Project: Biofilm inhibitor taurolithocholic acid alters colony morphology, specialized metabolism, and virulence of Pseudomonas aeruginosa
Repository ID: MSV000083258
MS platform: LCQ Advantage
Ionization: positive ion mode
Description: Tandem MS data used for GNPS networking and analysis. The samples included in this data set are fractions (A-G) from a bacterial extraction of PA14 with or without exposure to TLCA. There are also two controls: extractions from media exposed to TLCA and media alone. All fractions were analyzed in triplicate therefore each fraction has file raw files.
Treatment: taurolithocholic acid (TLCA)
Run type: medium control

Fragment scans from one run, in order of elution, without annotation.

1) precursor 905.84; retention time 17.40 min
| mz | RA |
| ---: | ---: |
| 284.26 | 38 |
| 284.92 | 31 |
| 294.89 | 18 |
| 298.52 | 140 |
| 312.64 | 85 |
| 325.14 | 123 |
| 327.13 | 49 |
| 341.01 | 39 |
| 342.02 | 39 |
| 342.73 | 66 |
| 354.32 | 56 |
| 354.93 | 248 |
| 356.61 | 32 |
| 357.92 | 130 |
| 358.57 | 510 |
| 368.92 | 61 |
| 372.65 | 88 |
| 380.70 | 23 |
| 386.92 | 35 |
| 414.42 | 18 |
| 428.81 | 1000 |
| 460.21 | 17 |
| 473.15 | 21 |
| 487.29 | 55 |
| 488.61 | 22 |
| 502.51 | 91 |
| 513.96 | 20 |
| 571.23 | 27 |
| 576.84 | 24 |
| 631.14 | 18 |
| 640.63 | 56 |
| 703.41 | 31 |
| 796.25 | 79 |
| 798.23 | 24 |
| 903.84 | 30 |
| 905.91 | 23 |

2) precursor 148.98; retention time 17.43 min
| mz | RA |
| ---: | ---: |
| 84.46 | 73 |
| 101.79 | 39 |
| 104.93 | 49 |
| 114.48 | 25 |
| 115.68 | 66 |
| 116.56 | 1000 |
| 129.76 | 33 |
| 130.83 | 29 |
| 134.53 | 123 |
| 149.23 | 79 |

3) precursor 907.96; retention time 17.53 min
| mz | RA |
| ---: | ---: |
| 266.06 | 21 |
| 267.94 | 31 |
| 281.00 | 37 |
| 282.77 | 29 |
| 284.87 | 88 |
| 294.72 | 22 |
| 298.67 | 85 |
| 313.15 | 39 |
| 314.56 | 27 |
| 325.00 | 84 |
| 326.07 | 41 |
| 327.11 | 24 |
| 340.85 | 97 |
| 341.94 | 82 |
| 342.84 | 38 |
| 343.52 | 64 |
| 344.49 | 75 |
| 346.75 | 37 |
| 354.76 | 353 |
| 355.83 | 308 |
| 356.86 | 97 |
| 358.46 | 720 |
| 359.50 | 461 |
| 360.54 | 146 |
| 372.16 | 67 |
| 373.20 | 89 |
| 428.79 | 1000 |
| 429.84 | 869 |
| 430.82 | 329 |
| 447.55 | 26 |
| 460.41 | 30 |
| 461.57 | 120 |
| 502.78 | 44 |
| 503.77 | 47 |
| 616.07 | 33 |
| 839.37 | 34 |

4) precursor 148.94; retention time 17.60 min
| mz | RA |
| ---: | ---: |
| 71.63 | 78 |
| 72.77 | 63 |
| 84.68 | 18 |
| 101.67 | 111 |
| 114.93 | 87 |
| 116.58 | 1000 |
| 120.42 | 39 |
| 130.06 | 43 |
| 134.63 | 418 |
| 148.59 | 414 |

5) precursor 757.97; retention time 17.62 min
| mz | RA |
| ---: | ---: |
| 238.03 | 68 |
| 266.74 | 257 |
| 280.89 | 309 |
| 282.43 | 116 |
| 297.12 | 43 |
| 297.86 | 42 |
| 298.58 | 1000 |
| 307.21 | 16 |
| 312.44 | 51 |
| 324.99 | 28 |
| 340.82 | 60 |
| 341.74 | 45 |
| 344.60 | 74 |
| 354.83 | 214 |
| 356.16 | 32 |
| 358.37 | 250 |
| 372.93 | 11 |
| 385.31 | 20 |
| 414.98 | 62 |
| 428.87 | 301 |
| 444.75 | 21 |
| 446.50 | 41 |
| 457.73 | 49 |
| 460.00 | 28 |
| 477.22 | 10 |
| 481.77 | 36 |
| 502.72 | 329 |
| 556.17 | 37 |
| 630.10 | 20 |
| 643.88 | 66 |
| 645.09 | 34 |
| 694.66 | 42 |
| 701.01 | 25 |
| 706.86 | 81 |
| 725.49 | 62 |

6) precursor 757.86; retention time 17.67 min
| mz | RA |
| ---: | ---: |
| 226.83 | 64 |
| 252.40 | 58 |
| 266.73 | 343 |
| 280.98 | 328 |
| 295.37 | 43 |
| 298.41 | 1000 |
| 312.05 | 87 |
| 312.80 | 53 |
| 325.02 | 82 |
| 344.35 | 128 |
| 352.12 | 72 |
| 358.52 | 527 |
| 370.67 | 14 |
| 372.08 | 47 |
| 385.52 | 118 |
| 414.92 | 193 |
| 428.69 | 326 |
| 444.64 | 165 |
| 446.48 | 45 |
| 501.95 | 169 |
| 502.85 | 737 |
| 534.76 | 64 |
| 541.95 | 52 |
| 560.52 | 224 |
| 568.73 | 93 |
| 589.48 | 67 |
| 593.85 | 74 |
| 601.71 | 155 |
| 626.76 | 39 |
| 638.87 | 41 |
| 645.04 | 188 |
| 710.85 | 29 |
| 740.06 | 31 |

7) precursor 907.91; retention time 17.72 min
| mz | RA |
| ---: | ---: |
| 265.10 | 83 |
| 268.10 | 51 |
| 281.97 | 64 |
| 284.03 | 74 |
| 284.94 | 178 |
| 285.75 | 60 |
| 298.26 | 163 |
| 299.49 | 142 |
| 312.65 | 52 |
| 325.07 | 343 |
| 326.03 | 181 |
| 340.87 | 97 |
| 342.22 | 225 |
| 343.17 | 53 |
| 344.76 | 68 |
| 354.30 | 51 |
| 354.94 | 615 |
| 355.80 | 286 |
| 356.87 | 121 |
| 358.46 | 535 |
| 359.37 | 356 |
| 360.41 | 161 |
| 372.52 | 149 |
| 373.47 | 58 |
| 374.42 | 71 |
| 386.40 | 144 |
| 387.31 | 83 |
| 389.30 | 52 |
| 428.80 | 1000 |
| 429.76 | 966 |
| 430.76 | 460 |
| 460.23 | 97 |
| 461.43 | 82 |
| 503.78 | 83 |
| 710.59 | 50 |
| 832.23 | 51 |

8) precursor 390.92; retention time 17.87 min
| mz | RA |
| ---: | ---: |
| 112.65 | 39 |
| 149.00 | 1000 |
| 163.01 | 42 |
| 166.69 | 543 |
| 180.47 | 31 |
| 259.77 | 37 |
| 260.57 | 123 |
| 278.72 | 640 |
| 296.46 | 10 |

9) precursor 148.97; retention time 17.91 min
| mz | RA |
| ---: | ---: |
| 115.92 | 66 |
| 116.66 | 1000 |
| 130.06 | 11 |
| 130.84 | 49 |
| 134.19 | 174 |
| 134.94 | 58 |
| 149.34 | 90 |

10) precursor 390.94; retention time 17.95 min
| mz | RA |
| ---: | ---: |
| 112.54 | 24 |
| 148.99 | 1000 |
| 162.89 | 25 |
| 166.08 | 16 |
| 166.72 | 527 |
| 260.51 | 159 |
| 278.68 | 614 |

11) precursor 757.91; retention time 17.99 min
| mz | RA |
| ---: | ---: |
| 235.05 | 11 |
| 237.52 | 34 |
| 238.17 | 94 |
| 264.89 | 19 |
| 266.81 | 86 |
| 269.00 | 67 |
| 280.96 | 196 |
| 281.76 | 46 |
| 282.67 | 32 |
| 296.99 | 84 |
| 298.48 | 1000 |
| 300.58 | 43 |
| 302.42 | 20 |
| 312.64 | 98 |
| 324.98 | 136 |
| 327.51 | 22 |
| 343.57 | 56 |
| 344.53 | 130 |
| 355.86 | 83 |
| 356.79 | 23 |
| 358.17 | 330 |
| 372.60 | 91 |
| 414.89 | 113 |
| 428.78 | 323 |
| 460.44 | 11 |
| 465.91 | 44 |
| 488.71 | 16 |
| 502.68 | 289 |
| 533.94 | 22 |
| 579.06 | 15 |
| 587.83 | 72 |
| 590.76 | 30 |
| 620.43 | 45 |
| 644.78 | 31 |
| 645.97 | 23 |

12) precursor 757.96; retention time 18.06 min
| mz | RA |
| ---: | ---: |
| 237.66 | 124 |
| 238.87 | 29 |
| 249.27 | 66 |
| 264.82 | 95 |
| 266.90 | 224 |
| 268.78 | 31 |
| 280.62 | 563 |
| 282.84 | 43 |
| 296.83 | 96 |
| 297.88 | 275 |
| 298.56 | 1000 |
| 300.55 | 51 |
| 312.36 | 126 |
| 325.17 | 70 |
| 327.23 | 28 |
| 340.71 | 47 |
| 342.55 | 47 |
| 344.13 | 162 |
| 344.78 | 154 |
| 355.16 | 65 |
| 358.44 | 429 |
| 376.30 | 48 |
| 386.42 | 63 |
| 390.25 | 89 |
| 414.89 | 361 |
| 428.88 | 504 |
| 446.31 | 62 |
| 502.79 | 675 |
| 541.89 | 59 |
| 548.35 | 112 |
| 562.64 | 50 |
| 618.90 | 53 |
| 645.28 | 118 |
| 662.86 | 28 |
| 674.52 | 131 |
| 694.29 | 54 |

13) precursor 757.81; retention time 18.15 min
| mz | RA |
| ---: | ---: |
| 249.05 | 58 |
| 264.57 | 43 |
| 266.82 | 81 |
| 282.94 | 35 |
| 298.58 | 1000 |
| 324.91 | 25 |
| 344.09 | 273 |
| 354.91 | 184 |
| 356.64 | 59 |
| 358.42 | 219 |
| 366.87 | 50 |
| 372.85 | 109 |
| 414.75 | 27 |
| 428.87 | 508 |
| 455.12 | 139 |
| 502.09 | 25 |
| 502.78 | 372 |
| 520.17 | 23 |
| 586.90 | 198 |
| 607.13 | 20 |
| 608.91 | 103 |
| 614.82 | 48 |
| 616.61 | 69 |
| 621.53 | 19 |
| 637.87 | 176 |
| 641.91 | 54 |
| 672.92 | 61 |
| 675.11 | 24 |
| 699.19 | 43 |
| 719.88 | 74 |

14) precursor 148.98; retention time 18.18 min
| mz | RA |
| ---: | ---: |
| 101.92 | 26 |
| 104.87 | 106 |
| 115.92 | 116 |
| 116.63 | 1000 |
| 129.78 | 107 |
| 134.41 | 289 |
| 148.60 | 142 |

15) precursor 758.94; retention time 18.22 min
| mz | RA |
| ---: | ---: |
| 238.56 | 35 |
| 264.70 | 46 |
| 266.97 | 107 |
| 268.85 | 34 |
| 278.64 | 20 |
| 280.85 | 231 |
| 281.75 | 36 |
| 282.51 | 107 |
| 284.68 | 42 |
| 285.92 | 17 |
| 297.03 | 20 |
| 298.52 | 1000 |
| 299.61 | 105 |
| 312.48 | 214 |
| 313.79 | 23 |
| 324.97 | 81 |
| 326.69 | 27 |
| 341.98 | 19 |
| 344.43 | 68 |
| 354.85 | 97 |
| 356.46 | 48 |
| 357.75 | 92 |
| 358.54 | 243 |
| 359.38 | 46 |
| 372.30 | 36 |
| 384.54 | 18 |
| 414.86 | 128 |
| 415.83 | 28 |
| 428.85 | 332 |
| 429.58 | 36 |
| 432.68 | 23 |
| 444.69 | 16 |
| 460.38 | 27 |
| 502.81 | 456 |
| 503.74 | 48 |
| 740.24 | 21 |

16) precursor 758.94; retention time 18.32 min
| mz | RA |
| ---: | ---: |
| 238.17 | 31 |
| 249.16 | 19 |
| 251.04 | 28 |
| 252.91 | 18 |
| 265.98 | 13 |
| 266.83 | 106 |
| 267.61 | 27 |
| 280.91 | 226 |
| 282.38 | 86 |
| 284.69 | 34 |
| 294.82 | 27 |
| 296.69 | 69 |
| 297.63 | 33 |
| 298.53 | 1000 |
| 299.67 | 117 |
| 312.60 | 203 |
| 325.64 | 42 |
| 340.50 | 15 |
| 341.12 | 50 |
| 344.55 | 75 |
| 354.92 | 40 |
| 356.47 | 20 |
| 358.52 | 301 |
| 360.32 | 17 |
| 372.37 | 53 |
| 414.95 | 91 |
| 415.65 | 12 |
| 428.82 | 357 |
| 429.94 | 67 |
| 460.71 | 26 |
| 461.66 | 52 |
| 477.66 | 22 |
| 502.16 | 81 |
| 502.80 | 553 |
| 503.78 | 62 |
| 683.85 | 16 |

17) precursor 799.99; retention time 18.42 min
| mz | RA |
| ---: | ---: |
| 255.11 | 87 |
| 364.15 | 1000 |
| 409.53 | 103 |
| 543.76 | 210 |
| 556.29 | 275 |
| 594.14 | 339 |
| 597.82 | 121 |
| 646.94 | 277 |
| 656.61 | 259 |
| 723.79 | 60 |
| 725.10 | 291 |
| 726.82 | 95 |
| 761.16 | 237 |
| 763.30 | 111 |
| 767.29 | 68 |
| 781.01 | 229 |
| 782.42 | 166 |

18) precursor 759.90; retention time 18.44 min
| mz | RA |
| ---: | ---: |
| 249.08 | 51 |
| 252.73 | 41 |
| 265.45 | 42 |
| 266.93 | 31 |
| 267.79 | 56 |
| 280.93 | 80 |
| 282.19 | 201 |
| 282.92 | 74 |
| 296.74 | 36 |
| 298.61 | 1000 |
| 299.60 | 532 |
| 300.45 | 63 |
| 312.50 | 134 |
| 313.58 | 112 |
| 325.13 | 115 |
| 326.26 | 132 |
| 342.20 | 49 |
| 344.44 | 69 |
| 345.73 | 33 |
| 354.77 | 61 |
| 355.84 | 55 |
| 356.86 | 30 |
| 358.44 | 215 |
| 359.50 | 192 |
| 372.87 | 65 |
| 414.88 | 126 |
| 415.85 | 82 |
| 416.74 | 38 |
| 428.77 | 170 |
| 429.75 | 260 |
| 430.88 | 82 |
| 446.37 | 29 |
| 502.78 | 204 |
| 503.75 | 272 |
| 504.87 | 79 |
| 692.17 | 66 |

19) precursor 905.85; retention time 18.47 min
| mz | RA |
| ---: | ---: |
| 268.61 | 46 |
| 281.15 | 30 |
| 284.58 | 26 |
| 296.87 | 34 |
| 298.57 | 209 |
| 312.59 | 30 |
| 325.11 | 112 |
| 326.91 | 24 |
| 340.99 | 85 |
| 342.03 | 13 |
| 344.24 | 35 |
| 354.95 | 486 |
| 356.51 | 96 |
| 358.33 | 713 |
| 368.33 | 14 |
| 370.80 | 17 |
| 372.51 | 55 |
| 386.44 | 60 |
| 389.48 | 23 |
| 390.28 | 23 |
| 428.79 | 1000 |
| 446.66 | 17 |
| 460.38 | 87 |
| 463.06 | 13 |
| 488.72 | 19 |
| 502.95 | 37 |
| 503.70 | 15 |
| 547.34 | 37 |
| 605.80 | 34 |
| 621.77 | 44 |
| 650.56 | 13 |
| 663.44 | 24 |
| 809.24 | 22 |
| 844.36 | 18 |
| 869.49 | 25 |
| 905.70 | 13 |

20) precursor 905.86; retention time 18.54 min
| mz | RA |
| ---: | ---: |
| 269.42 | 34 |
| 280.85 | 43 |
| 284.77 | 112 |
| 294.92 | 31 |
| 298.49 | 63 |
| 325.11 | 214 |
| 340.97 | 130 |
| 342.35 | 26 |
| 344.59 | 41 |
| 354.71 | 338 |
| 356.46 | 68 |
| 357.95 | 36 |
| 358.63 | 896 |
| 372.04 | 25 |
| 372.80 | 138 |
| 418.68 | 29 |
| 428.79 | 1000 |
| 446.50 | 68 |
| 460.66 | 70 |
| 488.42 | 26 |
| 500.02 | 32 |
| 502.78 | 42 |
| 519.76 | 50 |
| 567.91 | 36 |
| 606.21 | 40 |
| 631.51 | 96 |
| 649.36 | 36 |
| 650.73 | 83 |
| 661.95 | 16 |
| 795.12 | 41 |
| 808.27 | 32 |
| 856.56 | 23 |
| 860.07 | 17 |
| 872.78 | 20 |
| 904.11 | 18 |
| 905.60 | 37 |

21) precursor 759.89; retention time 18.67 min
| mz | RA |
| ---: | ---: |
| 266.92 | 276 |
| 267.97 | 128 |
| 280.99 | 306 |
| 282.39 | 341 |
| 283.23 | 71 |
| 284.34 | 132 |
| 296.91 | 117 |
| 298.01 | 582 |
| 298.65 | 1000 |
| 299.51 | 647 |
| 300.68 | 396 |
| 312.76 | 268 |
| 313.68 | 241 |
| 325.07 | 138 |
| 342.19 | 70 |
| 343.25 | 75 |
| 344.68 | 88 |
| 354.78 | 108 |
| 355.95 | 115 |
| 356.75 | 186 |
| 358.45 | 344 |
| 359.40 | 342 |
| 360.38 | 75 |
| 369.01 | 82 |
| 371.68 | 82 |
| 386.72 | 97 |
| 414.99 | 268 |
| 415.90 | 136 |
| 416.80 | 166 |
| 428.71 | 325 |
| 429.84 | 750 |
| 430.97 | 104 |
| 446.18 | 214 |
| 502.70 | 542 |
| 503.71 | 681 |
| 504.79 | 242 |

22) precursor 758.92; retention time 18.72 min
| mz | RA |
| ---: | ---: |
| 238.55 | 44 |
| 248.98 | 14 |
| 264.86 | 37 |
| 266.73 | 122 |
| 268.89 | 12 |
| 280.91 | 156 |
| 282.42 | 75 |
| 296.90 | 43 |
| 297.92 | 34 |
| 298.54 | 1000 |
| 299.46 | 65 |
| 312.56 | 220 |
| 313.59 | 21 |
| 325.19 | 44 |
| 342.07 | 17 |
| 342.94 | 38 |
| 344.10 | 20 |
| 344.82 | 35 |
| 354.98 | 75 |
| 357.84 | 65 |
| 358.57 | 209 |
| 359.53 | 17 |
| 372.38 | 119 |
| 386.69 | 27 |
| 414.85 | 72 |
| 428.79 | 316 |
| 429.86 | 63 |
| 431.93 | 15 |
| 446.26 | 20 |
| 447.49 | 23 |
| 460.05 | 21 |
| 502.80 | 396 |
| 503.83 | 60 |
| 535.00 | 16 |
| 549.69 | 22 |
| 646.78 | 36 |

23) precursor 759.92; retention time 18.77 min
| mz | RA |
| ---: | ---: |
| 239.65 | 52 |
| 265.01 | 59 |
| 266.86 | 189 |
| 267.83 | 95 |
| 270.96 | 47 |
| 281.02 | 165 |
| 281.82 | 104 |
| 282.58 | 86 |
| 285.71 | 48 |
| 296.80 | 100 |
| 298.54 | 1000 |
| 299.59 | 696 |
| 300.70 | 78 |
| 312.80 | 127 |
| 313.66 | 112 |
| 316.04 | 48 |
| 327.52 | 64 |
| 342.11 | 124 |
| 344.64 | 98 |
| 354.86 | 70 |
| 355.76 | 76 |
| 357.52 | 56 |
| 358.54 | 392 |
| 359.63 | 258 |
| 360.55 | 51 |
| 373.41 | 66 |
| 414.72 | 61 |
| 415.88 | 172 |
| 424.15 | 57 |
| 428.91 | 287 |
| 429.83 | 182 |
| 430.79 | 53 |
| 446.35 | 68 |
| 502.73 | 335 |
| 503.76 | 336 |
| 504.72 | 155 |

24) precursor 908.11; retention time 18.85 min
| mz | RA |
| ---: | ---: |
| 269.38 | 28 |
| 282.05 | 37 |
| 284.25 | 38 |
| 298.26 | 47 |
| 299.14 | 81 |
| 312.64 | 38 |
| 325.14 | 81 |
| 326.04 | 31 |
| 341.00 | 89 |
| 342.04 | 30 |
| 345.69 | 71 |
| 354.15 | 30 |
| 354.93 | 276 |
| 355.92 | 204 |
| 356.80 | 62 |
| 358.32 | 582 |
| 359.49 | 329 |
| 360.53 | 177 |
| 372.36 | 150 |
| 373.59 | 91 |
| 386.01 | 49 |
| 387.48 | 52 |
| 390.97 | 48 |
| 428.81 | 1000 |
| 429.85 | 668 |
| 430.69 | 206 |
| 459.80 | 29 |
| 461.35 | 30 |
| 502.50 | 44 |
| 503.10 | 36 |
| 592.79 | 32 |
| 748.36 | 35 |
| 822.56 | 29 |
| 861.40 | 40 |
| 876.67 | 26 |
| 908.03 | 32 |

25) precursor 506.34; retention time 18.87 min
| mz | RA |
| ---: | ---: |
| 148.67 | 117 |
| 311.27 | 206 |
| 319.81 | 518 |
| 324.48 | 35 |
| 330.99 | 72 |
| 348.58 | 90 |
| 362.47 | 77 |
| 367.72 | 98 |
| 375.03 | 220 |
| 375.95 | 363 |
| 382.91 | 73 |
| 384.61 | 55 |
| 393.05 | 190 |
| 428.91 | 1000 |
| 443.88 | 39 |
| 488.20 | 318 |
| 489.67 | 96 |
| 501.86 | 109 |

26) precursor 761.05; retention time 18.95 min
| mz | RA |
| ---: | ---: |
| 266.84 | 137 |
| 267.76 | 73 |
| 268.96 | 64 |
| 280.94 | 203 |
| 282.08 | 157 |
| 282.90 | 191 |
| 284.61 | 47 |
| 298.59 | 1000 |
| 299.53 | 526 |
| 300.48 | 602 |
| 301.34 | 61 |
| 312.40 | 233 |
| 313.62 | 68 |
| 314.63 | 133 |
| 326.98 | 59 |
| 355.99 | 73 |
| 356.78 | 156 |
| 358.55 | 169 |
| 359.48 | 129 |
| 360.57 | 75 |
| 361.28 | 73 |
| 374.66 | 73 |
| 388.27 | 60 |
| 414.91 | 81 |
| 416.60 | 200 |
| 428.80 | 171 |
| 429.69 | 163 |
| 430.77 | 396 |
| 431.90 | 90 |
| 502.29 | 56 |
| 502.96 | 243 |
| 503.99 | 415 |
| 504.88 | 299 |
| 505.94 | 74 |
| 512.73 | 47 |
| 743.16 | 61 |

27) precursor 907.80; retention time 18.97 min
| mz | RA |
| ---: | ---: |
| 266.93 | 104 |
| 280.84 | 75 |
| 284.59 | 151 |
| 298.99 | 82 |
| 299.84 | 110 |
| 312.84 | 91 |
| 324.93 | 350 |
| 326.14 | 83 |
| 341.25 | 113 |
| 342.40 | 142 |
| 343.56 | 52 |
| 344.65 | 61 |
| 354.83 | 965 |
| 355.96 | 353 |
| 356.78 | 126 |
| 357.48 | 135 |
| 358.59 | 1000 |
| 359.47 | 669 |
| 360.45 | 130 |
| 372.46 | 222 |
| 373.53 | 76 |
| 374.42 | 114 |
| 386.29 | 121 |
| 387.55 | 47 |
| 390.97 | 77 |
| 392.79 | 41 |
| 401.03 | 41 |
| 428.76 | 996 |
| 429.88 | 745 |
| 430.84 | 226 |
| 444.67 | 44 |
| 460.24 | 113 |
| 461.79 | 61 |
| 576.97 | 56 |
| 906.17 | 71 |
| 907.64 | 85 |

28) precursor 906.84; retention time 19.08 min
| mz | RA |
| ---: | ---: |
| 269.08 | 17 |
| 280.76 | 16 |
| 284.64 | 88 |
| 296.37 | 14 |
| 298.17 | 86 |
| 298.80 | 26 |
| 299.61 | 23 |
| 312.51 | 49 |
| 314.61 | 32 |
| 325.22 | 58 |
| 340.80 | 44 |
| 342.20 | 79 |
| 343.22 | 15 |
| 344.24 | 32 |
| 354.84 | 269 |
| 356.25 | 93 |
| 358.49 | 519 |
| 359.35 | 49 |
| 372.51 | 81 |
| 373.44 | 19 |
| 385.35 | 24 |
| 386.52 | 40 |
| 414.80 | 24 |
| 428.81 | 1000 |
| 429.83 | 115 |
| 460.46 | 30 |
| 502.91 | 27 |
| 577.09 | 12 |
| 588.89 | 13 |
| 594.91 | 32 |
| 627.69 | 20 |
| 633.93 | 13 |
| 719.51 | 22 |
| 733.38 | 20 |
| 870.76 | 19 |
| 905.17 | 22 |

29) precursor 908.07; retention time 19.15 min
| mz | RA |
| ---: | ---: |
| 268.92 | 35 |
| 280.94 | 43 |
| 284.56 | 126 |
| 295.84 | 47 |
| 298.38 | 99 |
| 299.54 | 130 |
| 312.65 | 73 |
| 324.98 | 228 |
| 326.16 | 139 |
| 340.95 | 100 |
| 342.02 | 53 |
| 343.23 | 51 |
| 344.69 | 48 |
| 354.87 | 460 |
| 355.82 | 278 |
| 356.93 | 187 |
| 357.79 | 54 |
| 358.58 | 751 |
| 359.65 | 340 |
| 360.56 | 145 |
| 372.61 | 321 |
| 373.56 | 53 |
| 386.71 | 41 |
| 387.72 | 43 |
| 414.93 | 47 |
| 415.81 | 41 |
| 428.19 | 68 |
| 428.87 | 998 |
| 429.87 | 1000 |
| 430.84 | 323 |
| 460.46 | 67 |
| 461.89 | 103 |
| 503.38 | 84 |
| 563.35 | 38 |
| 720.92 | 44 |
| 776.60 | 66 |

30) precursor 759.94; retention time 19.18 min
| mz | RA |
| ---: | ---: |
| 266.71 | 294 |
| 267.83 | 95 |
| 280.88 | 417 |
| 281.98 | 227 |
| 282.72 | 53 |
| 283.69 | 58 |
| 284.82 | 57 |
| 285.58 | 51 |
| 297.05 | 67 |
| 297.96 | 199 |
| 298.61 | 1000 |
| 299.59 | 729 |
| 300.53 | 226 |
| 312.62 | 202 |
| 313.57 | 204 |
| 326.12 | 111 |
| 340.93 | 47 |
| 342.42 | 79 |
| 343.67 | 62 |
| 344.64 | 188 |
| 345.67 | 81 |
| 354.75 | 205 |
| 357.28 | 102 |
| 358.40 | 386 |
| 359.72 | 96 |
| 372.71 | 119 |
| 414.92 | 90 |
| 415.83 | 157 |
| 428.87 | 379 |
| 429.84 | 578 |
| 430.97 | 103 |
| 461.13 | 52 |
| 502.82 | 168 |
| 503.67 | 764 |
| 504.64 | 131 |
| 535.17 | 95 |
